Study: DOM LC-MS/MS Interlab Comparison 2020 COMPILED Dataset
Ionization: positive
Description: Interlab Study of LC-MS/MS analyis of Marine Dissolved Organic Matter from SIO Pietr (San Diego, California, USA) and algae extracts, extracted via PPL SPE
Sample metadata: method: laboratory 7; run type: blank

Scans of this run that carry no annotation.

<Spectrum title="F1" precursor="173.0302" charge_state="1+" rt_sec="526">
<productMz>99.0037 122.0194 132.0035 145.0353 149.9405 150.0142 167.9510 173.0302</productMz>
<intensity>77 491 41 55 128 999 42 128</intensity>
</Spectrum>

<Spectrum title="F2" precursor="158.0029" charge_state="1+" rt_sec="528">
<productMz>97.0080 106.9923 125.0027 134.9722 148.0186</productMz>
<intensity>271 135 999 46 153</intensity>
</Spectrum>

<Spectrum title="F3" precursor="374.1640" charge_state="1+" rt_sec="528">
<productMz>71.1037 107.1413 239.0227 257.0323 265.0754 291.1259 295.0849 307.1583 309.1371 313.0956 318.1006 321.1361 325.1690 330.1733 331.1132 339.1478 351.1477 369.1589 374.1638</productMz>
<intensity>64 66 173 344 78 242 303 781 141 624 105 94 292 99 143 265 537 999 363</intensity>
</Spectrum>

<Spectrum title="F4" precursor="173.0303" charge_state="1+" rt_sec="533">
<productMz>99.0037 122.0195 132.0036 145.0354 149.9406 150.0143 173.0303</productMz>
<intensity>86 496 44 64 112 999 143</intensity>
</Spectrum>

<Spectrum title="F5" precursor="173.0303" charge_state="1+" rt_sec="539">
<productMz>99.0037 122.0195 132.0036 145.0353 149.9406 150.0143 173.0303</productMz>
<intensity>86 501 47 55 129 999 132</intensity>
</Spectrum>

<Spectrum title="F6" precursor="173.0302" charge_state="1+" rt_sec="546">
<productMz>99.0037 122.0195 132.0035 145.0353 149.9405 150.0142 173.0303</productMz>
<intensity>84 504 41 62 104 999 144</intensity>
</Spectrum>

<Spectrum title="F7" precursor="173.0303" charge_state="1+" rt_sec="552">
<productMz>99.0036 122.0194 132.0035 145.0353 149.9405 150.0142 173.0302</productMz>
<intensity>80 493 43 67 98 999 149</intensity>
</Spectrum>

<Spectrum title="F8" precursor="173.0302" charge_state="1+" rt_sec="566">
<productMz>99.0036 122.0194 132.0034 145.0353 149.9405 150.0142 167.9509 173.0302</productMz>
<intensity>86 500 40 71 139 999 49 166</intensity>
</Spectrum>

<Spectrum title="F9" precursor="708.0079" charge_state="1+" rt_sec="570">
<productMz>58.9612 99.9874 117.9979 136.0083 638.9587</productMz>
<intensity>999 94 172 131 65</intensity>
</Spectrum>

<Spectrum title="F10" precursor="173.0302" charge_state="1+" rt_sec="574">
<productMz>90.9037 99.0037 122.0195 132.0034 145.0354 149.9406 150.0142 167.9510 173.0303</productMz>
<intensity>42 90 498 45 79 138 999 51 192</intensity>
</Spectrum>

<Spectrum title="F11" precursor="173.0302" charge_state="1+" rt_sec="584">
<productMz>90.9037 99.0037 122.0195 132.0035 145.0353 149.9405 150.0142 167.9510 173.0302</productMz>
<intensity>47 81 512 45 92 168 999 61 210</intensity>
</Spectrum>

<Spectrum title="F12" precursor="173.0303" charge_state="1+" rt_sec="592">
<productMz>90.9037 99.0037 122.0195 132.0034 145.0354 149.9406 150.0143 167.9510 173.0303</productMz>
<intensity>81 82 533 45 104 250 999 94 233</intensity>
</Spectrum>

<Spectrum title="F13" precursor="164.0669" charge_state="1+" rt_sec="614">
<productMz>72.9377 82.0142 90.9481 100.0247 113.9639 118.0352 123.0405 131.9744 141.0509 154.9903 164.0687</productMz>
<intensity>112 72 56 794 262 999 196 403 299 144 64</intensity>
</Spectrum>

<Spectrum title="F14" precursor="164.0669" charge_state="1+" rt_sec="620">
<productMz>72.9378 82.0142 90.9481 100.0248 113.9640 118.0352 123.0406 131.9744 141.0510 154.9903 164.0678</productMz>
<intensity>122 65 58 770 293 999 208 435 306 175 74</intensity>
</Spectrum>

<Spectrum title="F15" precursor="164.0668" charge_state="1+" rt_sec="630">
<productMz>72.9377 82.0141 90.9481 100.0247 108.9586 113.9639 118.0351 123.0405 131.9744 141.0509 154.9903 164.0679</productMz>
<intensity>195 68 94 821 53 439 999 216 709 311 292 66</intensity>
</Spectrum>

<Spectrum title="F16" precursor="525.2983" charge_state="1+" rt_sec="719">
<productMz>405.2697 408.2565 410.2716 433.2630 438.2666 451.2993 479.2922</productMz>
<intensity>51 122 999 155 520 105 59</intensity>
</Spectrum>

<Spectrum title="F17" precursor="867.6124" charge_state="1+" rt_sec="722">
<productMz>408.2558 410.2719 438.2668 451.2969 479.2926</productMz>
<intensity>110 999 661 107 68</intensity>
</Spectrum>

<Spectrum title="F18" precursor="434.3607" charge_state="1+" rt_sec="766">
<productMz>388.3163 388.3549 434.3658</productMz>
<intensity>152 850 999</intensity>
</Spectrum>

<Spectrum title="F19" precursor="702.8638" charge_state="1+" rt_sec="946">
<productMz>90.9771 158.9642 226.9515 294.9395 362.9264 430.9147</productMz>
<intensity>368 421 999 65 209 60</intensity>
</Spectrum>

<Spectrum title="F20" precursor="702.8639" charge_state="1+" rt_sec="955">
<productMz>90.9771 158.9643 226.9515 294.9394 362.9266 430.9151</productMz>
<intensity>367 457 999 68 213 56</intensity>
</Spectrum>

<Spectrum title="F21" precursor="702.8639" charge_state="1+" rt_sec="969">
<productMz>90.9771 158.9642 226.9516 294.9384 362.9265 430.9128</productMz>
<intensity>433 490 999 52 219 48</intensity>
</Spectrum>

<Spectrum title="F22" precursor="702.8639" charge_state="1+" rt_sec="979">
<productMz>90.9771 158.9641 226.9514 294.9394 362.9263 430.9117</productMz>
<intensity>416 454 999 68 198 55</intensity>
</Spectrum>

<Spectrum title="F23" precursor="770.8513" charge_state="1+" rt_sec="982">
<productMz>90.9770 158.9642 226.9514 362.9263 430.9122</productMz>
<intensity>309 386 999 187 108</intensity>
</Spectrum>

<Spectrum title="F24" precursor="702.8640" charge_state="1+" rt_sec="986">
<productMz>90.9771 158.9642 226.9515 294.9387 362.9265 430.9138</productMz>
<intensity>363 410 999 49 189 59</intensity>
</Spectrum>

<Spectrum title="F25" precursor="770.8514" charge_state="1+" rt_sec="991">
<productMz>90.9771 158.9642 226.9514 294.9395 362.9261 430.9157</productMz>
<intensity>320 504 999 42 216 122</intensity>
</Spectrum>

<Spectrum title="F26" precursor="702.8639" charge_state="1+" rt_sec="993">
<productMz>90.9771 158.9642 226.9515 294.9376 362.9265 430.9130</productMz>
<intensity>371 435 999 63 178 57</intensity>
</Spectrum>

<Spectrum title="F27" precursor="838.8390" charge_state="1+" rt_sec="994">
<productMz>90.9771 158.9640 226.9514 362.9264 430.9134</productMz>
<intensity>209 297 999 252 236</intensity>
</Spectrum>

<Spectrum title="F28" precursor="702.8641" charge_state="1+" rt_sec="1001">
<productMz>90.9771 158.9642 226.9514 294.9401 362.9263 430.9130</productMz>
<intensity>394 491 999 66 217 61</intensity>
</Spectrum>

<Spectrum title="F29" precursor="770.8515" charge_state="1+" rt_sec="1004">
<productMz>90.9771 158.9642 226.9515 294.9394 362.9264 430.9135</productMz>
<intensity>323 414 999 41 223 104</intensity>
</Spectrum>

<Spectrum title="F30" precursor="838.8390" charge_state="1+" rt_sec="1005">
<productMz>90.9770 158.9642 226.9515 294.9391 362.9263 430.9138</productMz>
<intensity>243 411 999 60 273 237</intensity>
</Spectrum>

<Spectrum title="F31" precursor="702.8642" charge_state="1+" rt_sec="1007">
<productMz>90.9771 158.9642 226.9515 294.9380 362.9267</productMz>
<intensity>377 480 999 68 175</intensity>
</Spectrum>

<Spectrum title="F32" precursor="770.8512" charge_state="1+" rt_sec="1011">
<productMz>90.9771 158.9642 226.9515 362.9265 430.9138</productMz>
<intensity>352 442 999 184 102</intensity>
</Spectrum>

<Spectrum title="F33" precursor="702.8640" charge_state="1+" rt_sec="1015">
<productMz>90.9771 158.9642 226.9515 294.9390 362.9263 430.9142</productMz>
<intensity>359 433 999 66 213 52</intensity>
</Spectrum>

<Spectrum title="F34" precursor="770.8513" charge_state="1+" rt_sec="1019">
<productMz>90.9771 158.9642 226.9515 362.9267 430.9132</productMz>
<intensity>330 431 999 221 121</intensity>
</Spectrum>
